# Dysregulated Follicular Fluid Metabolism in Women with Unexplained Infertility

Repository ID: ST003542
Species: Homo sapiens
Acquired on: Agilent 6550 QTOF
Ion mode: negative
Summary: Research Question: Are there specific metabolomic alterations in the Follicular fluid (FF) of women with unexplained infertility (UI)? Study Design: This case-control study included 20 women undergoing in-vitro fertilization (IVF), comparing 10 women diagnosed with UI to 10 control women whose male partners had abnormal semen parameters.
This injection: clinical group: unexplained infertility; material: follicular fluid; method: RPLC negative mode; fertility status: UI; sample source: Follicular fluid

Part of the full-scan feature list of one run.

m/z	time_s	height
612.430	631	1.7e3
625.408	631	1.6e3
314.982	631	1.4e3
710.996	631	1.0e3
619.456	636	2.4e3
588.950	636	1.7e3
688.944	636	1.7e3
803.030	636	1.5e3
680.993	636	1.1e3
636.995	636	1.1e3
653.003	636	1.1e3
776.998	636	1.1e3
540.319	641	2.3e3
824.504	641	2.1e3
130.885	641	1.2e3
697.002	641	8.9e2
759.508	646	1.3e3
693.471	651	2.2e3
507.335	651	1.4e3
690.492	655	1.8e3
779.510	655	1.5e3
697.480	660	2.4e3
843.620	660	2.0e3
696.479	660	1.1e3
757.519	664	1.2e3
758.524	664	1.0e3
874.474	664	1.0e3
864.645	668	2.4e3
876.490	668	1.4e3
718.601	668	1.2e3
876.570	668	9.2e2
702.528	672	2.4e3
783.535	672	9.7e2
784.535	677	1.6e3
715.561	681	2.0e3
772.638	681	1.5e3
801.602	681	1.3e3
244.984	681	1.1e3
815.570	681	1.1e3
772.563	691	2.2e3
781.550	691	1.6e3
782.550	691	1.3e3
882.604	694	2.0e3
769.613	694	1.7e3
840.725	694	1.5e3
367.153	694	8.9e2
532.998	694	8.9e2
537.003	694	8.0e2
428.985	698	9.4e2
669.022	702	1.4e3
936.803	702	1.3e3
807.596	704	2.2e3
522.991	704	1.4e3
406.992	704	1.4e3
808.585	704	1.4e3
538.987	704	1.3e3
590.998	704	1.1e3
659.004	704	1.0e3
697.003	706	1.2e3
825.003	706	9.7e2
262.987	706	9.7e2
334.984	707	1.8e3
562.991	707	1.4e3
246.992	707	1.4e3
480.982	709	1.9e3
984.726	709	1.9e3
936.730	709	1.3e3
674.995	709	1.2e3
309.163	709	1.2e3
784.998	709	1.1e3
923.001	709	9.4e2
799.557	709	9.0e2
884.614	712	7.5e2
400.993	714	2.0e3
244.983	714	1.8e3
328.985	714	1.6e3
186.991	714	1.2e3
805.009	714	1.2e3
958.997	714	8.3e2
838.932	715	2.3e3
378.984	715	2.1e3
788.934	715	1.9e3
712.999	715	1.6e3
723.006	715	1.4e3
796.993	715	1.2e3
938.749	715	1.1e3
772.577	715	1.0e3
862.995	715	9.9e2
947.004	715	9.5e2
358.989	718	2.2e3
564.993	718	2.0e3
478.989	718	1.8e3
500.995	718	1.7e3
312.992	718	1.7e3
238.989	718	1.2e3
817.005	718	1.2e3
786.994	718	1.0e3
882.995	718	9.8e2
859.673	718	8.9e2
152.991	718	8.0e2
348.990	719	2.5e3
888.928	719	2.4e3
422.988	719	2.1e3
352.986	719	2.1e3
320.990	719	2.0e3
498.990	719	2.0e3
472.986	719	1.9e3
508.990	719	1.7e3
964.759	719	1.7e3
502.991	719	1.7e3
672.998	719	1.5e3
270.983	719	1.4e3
839.013	719	1.4e3
809.598	719	1.2e3
290.989	721	2.3e3
644.999	721	1.8e3
582.993	721	1.7e3
724.998	721	1.5e3
710.991	721	1.4e3
861.003	721	1.3e3
274.984	721	1.2e3
188.995	721	1.0e3
276.990	722	2.0e3
326.990	722	1.7e3
630.993	722	1.6e3
738.970	722	1.5e3
875.011	722	1.4e3
791.001	722	1.3e3
162.015	722	9.4e2
992.992	722	8.7e2
414.986	724	2.3e3
556.997	724	2.0e3
448.991	724	2.0e3
276.987	724	1.6e3
763.003	724	1.4e3
933.008	724	9.8e2
191.014	724	9.6e2
979.009	724	9.1e2
406.993	727	2.0e3
324.985	727	2.0e3
548.991	727	1.9e3
250.992	727	1.7e3
718.998	727	1.6e3
823.001	727	1.3e3
912.639	727	9.1e2
294.174	727	6.8e2
540.989	730	2.0e3
799.005	730	1.4e3
364.985	732	2.0e3
510.990	732	1.8e3
514.993	733	1.8e3
757.001	733	1.6e3
774.997	733	1.5e3
540.321	733	8.2e2
858.652	738	1.6e3
912.646	738	1.1e3
288.991	741	1.8e3
496.992	741	1.7e3
481.297	741	1.2e3
554.291	741	1.1e3
559.327	741	7.8e2
250.988	743	1.7e3
809.001	743	1.3e3
574.485	743	1.3e3
939.010	743	1.2e3
312.165	743	8.6e2
983.008	744	1.1e3
168.988	744	1.0e3
967.017	744	1.0e3
742.999	745	2.1e3
658.997	745	2.0e3
544.835	745	1.7e3
208.983	745	1.7e3
540.839	745	1.4e3
410.211	745	1.3e3
927.020	745	1.2e3
520.993	747	2.3e3
825.614	747	1.8e3
578.794	747	9.2e2
312.989	749	2.2e3
919.006	749	1.3e3
668.043	749	1.2e3
508.877	751	1.2e3
864.658	751	1.0e3
206.988	753	2.2e3
895.005	753	1.7e3
194.985	753	1.7e3
981.010	753	1.3e3
817.002	754	1.7e3
989.022	754	1.4e3
879.569	755	2.4e3
845.003	755	1.9e3
861.648	755	1.7e3
602.516	755	1.4e3
975.009	755	1.3e3
506.883	755	1.2e3
785.639	756	1.8e3
823.001	756	1.8e3
875.003	756	1.8e3
474.274	756	1.3e3
